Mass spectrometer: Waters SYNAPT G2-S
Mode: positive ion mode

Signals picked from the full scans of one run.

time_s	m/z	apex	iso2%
20	102.014	3.3e2	-
20	84.960	5.4e2	-
20	214.919	3.1e2	-
20	191.145	4.3e2	-
21	284.240	2.8e2	-
21	100.957	3.7e2	-
21	293.112	2.6e2	-
21	201.889	2.7e2	-
22	295.093	2.7e2	-
22	284.297	2.8e2	-
22	258.890	2.6e2	-
23	171.153	3.3e2	-
24	104.009	3.3e2	-
24	131.930	2.4e2	-
24	151.923	4.7e2	-
24	214.920	3.6e2	-
24	268.915	5.0e2	-
25	151.924	3.8e2	-
25	195.914	4.6e2	-
25	136.932	2.5e2	-
25	183.118	2.4e2	-
25	192.162	3.1e2	-
25	191.940	2.6e2	-
26	156.043	3.2e2	-
27	246.865	3.0e2	-
27	137.965	2.6e2	-
27	219.059	2.4e2	-
28	102.014	3.6e2	-
28	284.241	2.5e2	-
28	200.147	2.3e2	-
29	192.161	2.7e2	-
29	149.024	3.5e2	-
30	195.914	4.0e2	-
30	413.273	2.6e2	-
31	191.943	4.2e2	-
31	217.863	2.3e2	-
32	268.915	4.4e2	-
32	209.930	3.3e2	-
32	183.113	2.8e2	-
32	191.146	4.6e2	-
33	199.182	3.5e2	-
33	284.242	2.5e2	-
34	192.951	3.0e2	-
34	293.113	2.9e2	-
34	317.054	2.5e2	-
35	139.988	2.8e2	-
35	181.935	2.6e2	-
35	190.936	3.3e2	-
35	192.160	2.5e2	-
35	214.920	3.5e2	-
37	84.960	4.9e2	-
37	230.893	4.3e2	-
37	246.866	2.4e2	-
38	149.025	2.7e2	-
38	183.115	2.8e2	-
38	214.923	3.6e2	-
39	429.244	2.8e2	-
39	139.989	2.9e2	-
39	192.162	2.7e2	-
39	194.120	2.6e2	-
40	151.924	3.1e2	-
40	284.300	2.5e2	-
40	281.106	2.9e2	-
41	102.014	2.8e2	-
41	136.923	2.7e2	-
41	156.044	2.5e2	-
42	190.936	3.5e2	-
42	192.162	3.2e2	-
43	230.893	5.5e2	-
43	195.915	3.1e2	-
43	268.915	2.4e2	-
43	191.145	4.1e2	-
44	293.113	3.0e2	-
45	151.924	3.3e2	-
45	149.024	2.5e2	-
45	413.274	2.4e2	-
45	183.115	2.3e2	-
45	102.014	2.9e2	-
45	199.182	2.6e2	-
45	301.080	4.9e2	-
46	214.921	3.0e2	-
46	246.866	2.8e2	-
47	100.957	3.2e2	-
47	295.093	2.6e2	-
47	199.184	2.4e2	-
47	201.890	2.8e2	-
47	284.242	3.0e2	-
47	229.143	2.6e2	-
48	191.944	4.0e2	-
48	209.930	3.4e2	-
48	192.161	2.9e2	-
48	183.116	3.0e2	-
49	136.932	2.7e2	-
49	139.989	4.0e2	-
49	214.922	2.8e2	-
50	141.959	5.2e2	-
51	171.152	4.0e2	-
51	281.104	3.7e2	-
51	194.119	2.9e2	-
52	200.148	2.7e2	-
